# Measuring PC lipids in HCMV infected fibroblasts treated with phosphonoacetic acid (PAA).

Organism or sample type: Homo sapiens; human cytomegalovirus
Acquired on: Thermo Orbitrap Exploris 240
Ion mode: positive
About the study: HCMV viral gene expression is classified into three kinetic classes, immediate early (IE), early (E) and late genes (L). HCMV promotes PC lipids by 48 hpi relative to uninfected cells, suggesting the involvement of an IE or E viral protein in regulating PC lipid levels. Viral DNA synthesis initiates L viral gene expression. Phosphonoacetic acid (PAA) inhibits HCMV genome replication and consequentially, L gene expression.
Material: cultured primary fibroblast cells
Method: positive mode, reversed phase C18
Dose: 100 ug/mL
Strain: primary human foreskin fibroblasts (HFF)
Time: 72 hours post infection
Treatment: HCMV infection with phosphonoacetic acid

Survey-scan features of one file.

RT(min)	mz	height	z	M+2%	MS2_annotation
12.08	742.6495	1.1e6	1	22	CE 24:6, C51H80O2 [M+NH4]+
12.13	824.7700	4.0e6	1	18
12.13	908.8631	2.0e6	1	18	C57H114NO6+
12.13	866.8168	1.6e6	1	18
12.13	894.8443	1.3e6	1	15
12.13	880.8325	1.1e6	1	16
12.18	776.7279	1.4e6	-	-
12.18	762.7116	8.6e5	1	21
12.19	692.6339	4.8e6	1	12	CE 20:3, C47H78O2 [M+NH4]+
12.19	734.6809	2.2e6	1	15
12.19	748.6966	1.3e6	1	18
12.19	777.7313	1.1e6	1	-
12.19	697.5891	1.0e6	1	14
12.21	850.7856	1.5e7	1	17
12.21	934.8792	6.0e6	1	23
12.21	892.8326	4.5e6	1	-
12.21	920.8632	4.3e6	1	23
12.21	906.8481	2.7e6	1	-
12.21	855.7410	2.1e6	1	19
12.23	1267.2028	3.2e6	1	43
12.23	647.5734	2.4e6	1	11
12.23	1272.1578	1.9e6	1	43
12.23	684.6653	1.7e6	1	-
12.23	642.6181	1.2e6	1	-	C43H80NO2+
12.23	726.7119	1.1e6	1	-
12.23	1250.1758	1.0e6	1	38
12.24	718.6495	6.9e6	1	14	CE 22:4, C49H80O2 [M+NH4]+
12.24	760.6966	1.9e6	1	-
12.24	723.6050	1.2e6	1	16
12.24	802.7432	9.2e5	1	-
12.24	774.7119	8.9e5	1	-
12.26	1298.1740	1.2e6	1	-
12.27	1293.2182	2.3e6	1	60
12.29	876.8013	2.3e7	1	20	TG 52:2, C55H102O6 [M+NH4]+
12.29	960.8950	8.5e6	1	23
12.29	946.8792	5.7e6	1	21
12.29	918.8481	3.9e6	1	-
12.29	881.7565	2.9e6	1	21	C55H102O6 [M+Na]+
12.29	932.8636	2.7e6	1	-
12.29	950.8168	8.9e5	1	-	TG 58:7, C61H104O6 [M+NH4]+
12.29	897.7301	8.6e5	1	-
12.31	369.3515	1.1e8	1	4	C27H45+
12.31	668.6338	4.5e7	1	13
12.31	1319.2340	2.5e7	1	50
12.31	673.5891	1.1e7	1	13
12.31	710.6808	1.1e7	1	15
12.31	479.3924	7.9e6	1	-
12.31	1324.1894	7.6e6	1	54
12.31	752.7278	6.2e6	1	17
12.31	724.6965	5.2e6	1	17
12.31	738.7121	3.9e6	1	15
12.31	1019.9514	3.5e6	1	26
12.31	900.8011	2.0e6	1	-
12.31	1974.7879	1.7e6	1	-
12.31	1302.2068	1.3e6	1	54
12.31	798.5877	9.4e5	1	-
12.32	689.5632	2.0e6	1	18
12.32	386.3785	1.0e6	1	-
12.32	1063.8662	9.1e5	1	34
12.35	706.6494	8.8e5	1	-	CE 21:3, C48H80O2 [M+NH4]+
12.37	902.8167	7.8e6	1	24	TG 54:3, C57H104O6 [M+NH4]+
12.37	986.9105	3.4e6	1	25
12.37	926.8168	2.2e6	1	-	TG 56:5, C59H104O6 [M+NH4]+
12.37	972.8949	2.0e6	1	27
12.37	907.7716	1.3e6	1	27
12.39	944.8637	2.5e6	1	-
12.39	958.8791	1.5e6	1	-
12.39	1010.9108	9.7e5	1	-
12.40	744.6650	2.2e6	1	16	CE 24:5, C51H82O2 [M+NH4]+
12.42	864.8013	9.2e5	1	17	TG 51:1, C54H102O6 [M+NH4]+
12.43	694.6495	6.9e6	1	14	C47H84NO2+
12.43	736.6965	3.1e6	1	-
12.43	778.7435	2.4e6	1	17
12.43	699.6050	1.8e6	1	16
12.43	750.7123	1.6e6	1	-
12.43	764.7278	1.1e6	1	-
12.43	952.8327	9.5e5	1	29	TG 58:6, C61H106O6 [M+NH4]+
12.51	770.6808	8.5e5	1	16
12.55	852.8013	3.5e6	1	17
12.55	936.8947	2.0e6	1	18
12.55	894.8481	1.4e6	1	19
12.56	922.8756	9.2e5	1	23
12.58	762.7122	1.7e6	1	20
12.60	720.6652	4.1e6	1	17	CE 22:3, C49H82O2 [M+NH4]+
12.60	928.8324	1.6e6	1	-	TG 56:4, C59H106O6 [M+NH4]+
12.60	804.7591	1.3e6	1	24
12.60	776.7278	1.1e6	1	-
12.60	725.6205	8.3e5	1	-
12.63	878.8170	8.1e6	1	19	TG 52:1, C55H104O6 [M+NH4]+
12.63	962.9103	3.7e6	1	26
12.63	920.8638	3.2e6	1	-
12.63	948.8942	2.2e6	1	24
12.63	934.8793	1.9e6	1	-
12.63	883.7722	9.7e5	1	21	C55H104O6 [M+Na]+
12.69	960.8950	1.6e6	1	-
12.69	954.8481	1.0e6	1	-	TG 58:5, C61H108O6 [M+NH4]+
12.71	904.8325	8.2e6	1	22	TG 54:2, C57H106O6 [M+NH4]+
12.71	988.9263	3.4e6	1	22
12.71	946.8794	2.6e6	1	-
12.71	974.9107	2.6e6	1	23
12.71	746.6809	1.9e6	1	16	CE 24:4, C51H84O2 [M+NH4]+
12.71	712.6966	1.2e6	1	17
12.72	675.6049	1.4e6	1	13
12.72	909.7877	1.1e6	1	25	C57H106NaO6+
12.72	1323.2656	9.8e5	1	49
12.74	369.3516	8.9e6	1	4	C27H45+
12.77	696.6652	4.9e6	1	16
12.77	738.7121	2.9e6	1	-
12.77	752.7278	1.4e6	1	-
12.77	766.7435	1.3e6	1	12
12.79	780.7591	2.0e6	1	16
12.79	701.6206	1.9e6	1	17
12.79	930.8477	1.7e6	1	26
12.84	772.6965	1.4e6	1	19
12.90	722.6809	1.5e6	1	19	CE 22:2, C49H84O2 [M+NH4]+
12.96	880.8325	1.2e6	1	22	TG 52:0, C55H106O6 [M+NH4]+
13.03	906.8482	2.3e6	1	21	TG 54:1, C57H108O6 [M+NH4]+
13.03	990.9418	1.1e6	1	29
13.03	948.8946	8.4e5	1	-
13.04	748.6965	3.7e6	1	16	CE 24:3, C51H86O2 [M+NH4]+
13.04	790.7435	1.6e6	1	14
13.04	832.7903	1.1e6	1	29
13.09	932.8637	1.6e6	1	20	TG 56:2, C59H110O6 [M+NH4]+
13.16	774.7123	1.4e6	1	20
13.24	369.3516	2.3e6	1	5	C27H45+
13.24	724.6965	1.7e6	1	13	CE 22:1, C49H86O2 [M+NH4]+
13.24	766.7433	1.0e6	1	21
13.24	808.7903	8.4e5	1	17
13.35	750.7121	1.7e6	1	13
13.43	934.8795	8.3e5	1	27
13.48	776.7279	3.5e6	1	16
13.48	818.7747	1.4e6	1	21
13.48	960.8950	1.3e6	1	24	TG 58:2, C61H114O6 [M+NH4]+
13.48	860.8217	1.1e6	1	22
13.56	986.9105	9.6e5	1	23	TG 60:3, C63H116O6 [M+NH4]+
13.69	369.3516	6.5e6	1	4	C27H45+
13.69	752.7279	6.0e6	1	16	C51H94NO2+
13.69	794.7746	3.3e6	1	20
13.69	836.8216	2.2e6	1	23
13.69	757.6831	2.0e6	1	14
13.69	808.7903	1.8e6	1	21
13.69	822.8059	1.4e6	1	21
13.75	820.7903	9.6e5	1	-
13.77	778.7435	1.9e6	1	19
13.80	962.9107	1.2e6	1	29	TG 58:1, C61H116O6 [M+NH4]+
13.85	988.9264	1.7e6	1	33	TG 60:2, C63H118O6 [M+NH4]+
13.85	1073.0205	8.2e5	1	32
14.10	369.3515	7.8e6	1	4	C27H45+
14.10	780.7591	7.3e6	1	17
14.10	822.8059	3.6e6	1	19
14.10	864.8527	2.4e6	1	22
14.10	785.7143	1.9e6	1	17
14.10	836.8216	1.9e6	1	-
14.10	850.8372	1.5e6	1	24
14.17	990.9422	1.2e6	1	24	TG 60:1, C63H120O6 [M+NH4]+
14.22	1016.9575	8.9e5	1	30	TG 62:2, C65H122O6 [M+NH4]+
14.49	369.3516	3.6e6	1	4	C27H45+
14.49	824.8216	9.3e5	1	26
14.49	866.8682	9.1e5	1	15
14.51	808.7902	1.4e6	1	20
20.34	296.2154	1.1e6	-	-	C16H30N3S+
21.43	209.2012	1.7e6	-	-
21.65	513.8423	1.2e6	1	-
21.82	256.1842	2.6e6	-	-
22.02	413.2662	5.9e6	1	4
22.12	429.2402	1.9e6	1	6
23.97	513.8424	9.8e5	-	-
26.81	576.4174	8.8e5	1	-
26.97	256.2634	2.2e7	-	-
27.04	257.2667	3.6e6	-	-
27.26	284.2947	1.6e7	1	2
27.34	209.2012	9.3e5	-	-
27.41	338.3417	5.6e6	1	-
27.41	436.3252	9.8e5	-	-
27.44	478.3888	4.9e7	1	6	C29H52NO4+
27.44	506.3838	1.8e6	-	-
27.44	256.1842	1.6e6	-	-
27.46	464.3732	2.7e7	1	-	C28H50NO4+
27.46	451.3611	1.2e7	1	2
27.46	261.1485	1.4e6	-	-
27.46	800.5942	1.2e6	-	-
27.47	435.3216	3.2e6	-	-
27.47	371.3155	2.3e6	1	-	Di(2-ethylhexyl) adipate, C22H42O4 [M+H]+
27.47	280.1623	1.8e6	-	-
27.47	806.5526	8.8e5	-	-
27.50	803.5430	3.0e7	1	16
27.50	429.2401	8.1e6	1	6
27.50	798.5876	6.9e6	1	-
27.50	819.5169	2.8e6	1	26
27.50	466.3798	1.5e6	-	-
27.52	391.2842	1.6e8	1	4
27.52	492.4045	6.7e7	1	5	C30H54NO4+
27.52	450.3577	4.2e7	-	-	C27H48NO4+
27.52	413.2661	2.6e7	1	4
27.52	279.1590	9.5e6	-	-
27.62	590.4331	1.6e6	1	-
27.62	576.4173	1.3e6	1	-
27.63	489.3127	1.4e6	1	-
27.73	366.3730	3.9e6	1	-
